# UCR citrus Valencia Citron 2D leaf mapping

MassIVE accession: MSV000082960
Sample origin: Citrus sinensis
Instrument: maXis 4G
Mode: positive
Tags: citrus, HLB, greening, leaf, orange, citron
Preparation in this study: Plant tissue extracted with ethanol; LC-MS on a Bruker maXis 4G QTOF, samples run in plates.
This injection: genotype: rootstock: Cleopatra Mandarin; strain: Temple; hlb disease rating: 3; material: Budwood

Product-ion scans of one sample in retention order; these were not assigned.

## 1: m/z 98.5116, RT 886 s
<Mz>96.0087 87.0037 90.9472 77.9986 95.0114 97.0107 86.0067</Mz>
<ab>100 94 17 9 6 5 5</ab>

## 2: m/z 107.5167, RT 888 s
<Mz>86.0061 95.0117 99.0078 95.0390 104.0350 90.9460 96.0067 97.0078</Mz>
<ab>100 70 27 19 14 12 10 6</ab>

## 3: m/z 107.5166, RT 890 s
<Mz>86.0063 95.0107 78.0022 98.0140 94.9898</Mz>
<ab>100 46 25 23 14</ab>

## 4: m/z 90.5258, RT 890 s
<Mz>87.0041 88.0230 79.0172 77.9982 87.0293</Mz>
<ab>100 22 6 5 5</ab>

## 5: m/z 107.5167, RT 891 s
<Mz>86.0061 95.0110 97.0068 98.0133 90.9065 78.9973 88.9506 87.0047</Mz>
<ab>100 31 25 12 10 9 9 7</ab>

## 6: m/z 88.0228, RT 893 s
<Mz>86.0058 77.9992 88.0228 78.0387 77.0016</Mz>
<ab>100 71 15 14 13</ab>

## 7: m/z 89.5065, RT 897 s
<Mz>87.0037 86.0065</Mz>
<ab>100 5</ab>

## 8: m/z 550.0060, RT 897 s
<Mz>526.9930 133.9693 115.9584 527.4988 538.5049 539.5033 526.9116 538.9922 151.9793 95.0106 537.4885 470.9870 131.9628 245.9378</Mz>
<ab>100 42 41 23 10 9 8 8 8 7 7 6 5 5</ab>

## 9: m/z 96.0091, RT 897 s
<Mz>87.0037 96.0083 77.9983 78.9956</Mz>
<ab>100 44 6 5</ab>

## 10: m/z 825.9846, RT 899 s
<Mz>581.9373 265.8969 681.0242 469.9373 693.9612 822.0156 673.9411 701.3027 584.9189 353.9575 748.0576 678.2879 337.9011 655.5341</Mz>
<ab>100 85 82 74 68 67 54 51 50 47 47 46 43 43</ab>

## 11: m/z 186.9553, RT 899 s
<Mz>181.9494 163.9386 118.9433 128.9472 117.9798 136.9532 114.9682 119.9519 135.9431 119.9744 105.9345 145.9313 146.9593 131.9760</Mz>
<ab>100 46 32 27 24 20 18 16 16 16 13 13 13 13</ab>

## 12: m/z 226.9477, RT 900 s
<Mz>163.9388 181.9499 204.9682 186.9545 114.9690 187.0359 184.9629 202.9764 213.0547 146.9616 161.9398 145.9300 91.0513 115.0572</Mz>
<ab>100 84 63 57 33 32 29 28 27 22 22 21 19 19</ab>

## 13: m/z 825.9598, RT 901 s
<Mz>825.9611 822.0172 282.8952 693.9582 232.9180 238.9501 265.8929 284.9446 334.9192 788.6187 337.9009 197.9673 727.2277 753.2640</Mz>
<ab>100 11 10 10 10 10 10 10 9 9 8 8 8 8</ab>

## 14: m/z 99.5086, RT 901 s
<Mz>87.0035 96.0090 97.0094 90.9459 86.0073</Mz>
<ab>100 47 12 7 5</ab>

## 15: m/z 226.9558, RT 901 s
<Mz>204.9670 186.9537 175.0380 118.9400 163.9429 128.9501 181.9523 136.9559 184.9653 119.0477 119.9482 205.9675 145.9281 114.9710</Mz>
<ab>100 99 45 38 38 37 35 27 26 20 20 19 19 17</ab>
